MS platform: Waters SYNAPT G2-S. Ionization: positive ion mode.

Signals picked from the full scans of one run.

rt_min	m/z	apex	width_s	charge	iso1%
23.43	808.7380	3.1e2	68	-	-
23.43	584.4720	3.0e2	37	-	-
23.43	753.2406	2.7e2	25	-	-
23.51	815.6415	3.1e2	48	-	-
23.51	483.1784	3.0e2	28	-	-
23.51	129.1023	2.5e2	40	-	-
23.57	252.2060	3.1e2	40	-	-
23.57	241.2354	2.8e2	28	-	-
23.57	355.2162	2.7e2	53	-	-
23.57	379.1942	2.5e2	17	-	-
23.65	327.0804	5.3e2	32	-	-
23.65	702.4107	4.6e2	85	-	-
23.65	731.1296	3.9e2	44	-	-
23.65	690.1946	3.3e2	61	-	-
23.65	607.3858	2.9e2	40	-	-
23.65	797.7410	2.6e2	25	-	-
23.65	790.5876	2.5e2	25	-	-
23.65	831.6809	2.1e2	25	-	-
23.71	327.2004	7.3e2	110	-	-
23.77	331.1511	4.8e2	202	-	-
23.77	318.2783	4.4e2	105	-	-
23.77	836.7594	3.4e2	52	-	-
23.77	291.1397	3.3e2	28	-	-
23.77	561.3741	3.2e2	17	-	-
23.77	829.6696	3.0e2	48	-	-
23.77	319.1138	2.7e2	53	-	-
23.85	577.3673	5.8e2	57	-	-
23.85	301.1614	3.6e2	57	-	-
23.85	358.0680	3.1e2	77	-	-
23.85	238.1811	2.6e2	68	-	-
23.85	262.1327	2.6e2	37	-	-
23.85	479.2777	2.6e2	44	-	-
23.90	277.1935	5.0e2	20	-	-
23.90	665.4476	3.5e2	28	-	-
23.90	837.7704	3.1e2	35	-	-
23.90	224.1647	3.1e2	20	-	-
23.90	235.0760	3.0e2	48	-	-
23.98	547.3604	4.8e2	150	-	-
23.98	845.7017	3.5e2	50	-	-
23.98	429.3008	3.5e2	48	-	-
23.98	835.7481	3.1e2	68	-	-
24.04	453.2025	7.1e2	70	-	-
24.04	395.1650	4.7e2	48	-	-
24.04	287.1250	4.0e2	33	-	-
24.04	343.0168	3.8e2	24	-	-
24.04	328.2112	3.7e2	48	-	-
24.04	187.1264	2.2e2	24	-	-
24.12	689.2052	8.4e2	20	-	-
24.12	621.3952	5.0e2	28	-	-
24.12	103.9566	4.4e2	17	-	-
24.12	810.7559	4.1e2	37	1	73
24.12	284.0252	4.1e2	93	-	-
24.12	818.6661	2.9e2	28	-	-
24.12	495.2628	2.9e2	32	-	-
24.12	153.0907	2.5e2	28	-	-
24.18	274.1703	4.9e2	61	-	-
24.18	845.6898	3.4e2	40	-	-
24.18	389.3954	3.4e2	41	-	-
24.24	407.3379	4.4e2	37	-	-
24.24	430.0905	3.8e2	40	-	-
24.24	226.1449	3.6e2	35	-	-
24.24	278.1086	3.6e2	52	-	-
24.24	652.4107	3.5e2	48	-	-
24.32	354.2822	5.5e2	40	-	-
24.32	591.3877	4.6e2	60	-	-
24.32	268.9773	4.2e2	32	-	-
24.32	805.4147	3.5e2	77	-	-
24.32	291.9920	3.5e2	37	-	-
24.32	614.4812	2.9e2	40	-	-
24.38	374.3404	4.2e2	138	-	-
24.38	679.4401	3.2e2	70	-	-
24.46	761.3896	5.2e2	53	-	-
24.46	365.1364	3.9e2	28	-	-
24.46	358.0428	3.6e2	28	-	-
24.46	423.2401	2.8e2	25	-	-
24.46	809.7427	2.3e2	61	-	-
24.46	261.1987	2.1e2	32	-	-
24.51	267.9962	2.9e2	33	-	-
24.51	684.5612	2.1e2	40	-	-
24.71	348.1567	2.9e2	37	-	-
